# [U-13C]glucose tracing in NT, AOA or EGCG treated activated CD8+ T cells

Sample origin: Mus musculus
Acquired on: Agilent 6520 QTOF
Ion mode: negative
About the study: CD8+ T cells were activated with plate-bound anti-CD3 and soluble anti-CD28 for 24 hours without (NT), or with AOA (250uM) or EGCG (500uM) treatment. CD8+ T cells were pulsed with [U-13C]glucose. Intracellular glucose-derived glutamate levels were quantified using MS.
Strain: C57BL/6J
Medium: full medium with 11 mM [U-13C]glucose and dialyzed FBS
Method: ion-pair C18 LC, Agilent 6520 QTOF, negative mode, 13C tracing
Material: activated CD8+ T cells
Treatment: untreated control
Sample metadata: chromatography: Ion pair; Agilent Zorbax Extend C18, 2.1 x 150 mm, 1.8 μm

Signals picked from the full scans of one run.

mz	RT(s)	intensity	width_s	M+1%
573.199	413	1.9e3	1	-
551.231	413	1.4e3	1	-
101.071	413	1.3e3	2	-
574.187	413	4.5e3	1	33
617.125	413	3.6e3	1	-
546.181	413	2.4e3	2	44
578.196	413	1.7e3	1	35
1017.334	413	1.7e3	1	-
513.146	414	3.1e3	9	-
500.174	414	1.8e3	2	-
241.089	414	1.3e3	2	-
107.045	415	2.1e3	2	-
105.039	415	1.9e3	2	-
74.025	415	1.3e3	2	-
427.153	415	1.2e3	3	-
479.187	416	2.3e3	6	-
427.148	416	1.5e3	3	-
767.207	417	1.3e3	7	-
338.068	418	1.3e3	5	-
409.104	418	3.5e3	6	-
500.173	418	2.3e3	7	32
411.104	419	1.7e3	9	-
773.223	419	1.2e3	5	-
247.055	420	2.1e3	5	-
1017.334	420	2.7e3	4	44
249.062	420	1.4e3	3	-
617.129	421	4.6e3	2	26
651.207	421	1.6e3	2	36
392.131	421	2.1e3	2	-
545.166	421	1.6e3	3	-
877.207	421	1.6e3	2	43
455.029	421	1.3e3	2	-
359.045	421	1.2e3	2	-
511.085	421	1.6e3	2	-
546.182	421	1.2e3	3	-
358.054	422	1.4e3	3	-
439.095	422	1.2e3	1	-
199.032	422	3.8e3	3	-
367.061	422	2.5e3	2	19
174.016	422	3.2e3	14	-
1011.401	423	1.2e3	2	-
602.182	423	3.7e3	2	22
605.191	423	1.8e3	2	-
874.282	423	1.9e3	2	-
431.116	423	1.3e3	4	-
871.282	423	3.6e3	2	27
562.208	423	2.2e3	2	-
402.164	423	1.5e3	2	-
373.097	424	3.7e3	3	12
819.314	424	3.0e3	1	-
868.276	424	2.6e3	2	30
816.306	424	2.1e3	2	33
559.201	424	2.1e3	2	31
611.173	424	1.7e3	2	-
822.322	424	1.2e3	2	-
709.150	424	1.3e3	3	-
679.161	424	1.4e3	2	-
731.132	424	1.5e3	2	-
734.134	424	1.3e3	2	-
135.039	424	1.3e3	8	-
422.059	425	3.3e3	3	-
425.067	425	1.7e3	3	-
474.028	425	2.4e3	4	-
474.032	425	2.3e3	3	-
452.049	425	2.2e3	4	-
572.006	425	1.3e3	2	-
323.032	426	1.8e3	4	-
102.956	427	1.3e3	8	-
273.984	428	1.2e3	3	-
336.885	428	2.0e3	5	-
198.917	428	2.0e3	5	-
226.981	428	1.2e3	7	-
252.002	428	2.3e3	4	-
69.068	428	1.4e3	4	-
154.928	428	1.8e3	6	-
210.963	428	1.4e3	7	-
176.936	429	3.7e3	7	-
314.905	429	2.5e3	6	-
284.915	429	1.4e3	6	-
221.052	429	1.6e3	4	-
232.943	429	1.5e3	6	-
124.007	429	1.3e3	8	-
451.124	430	1.2e3	3	-
394.061	430	1.3e3	2	-
412.037	431	2.8e3	2	-
431.985	431	1.4e3	2	-
372.078	431	1.3e3	2	-
337.016	431	1.9e3	2	-
334.006	431	3.9e3	2	-
529.119	431	1.6e3	2	-
451.093	431	1.5e3	2	-
315.034	432	4.1e3	3	-
285.045	432	1.8e3	3	27
360.067	432	1.5e3	3	-
454.097	432	1.4e3	2	-
219.061	432	1.2e3	2	-
282.036	432	4.3e3	4	17
429.102	432	2.4e3	2	-
432.113	432	2.0e3	2	-
498.099	432	1.6e3	2	-
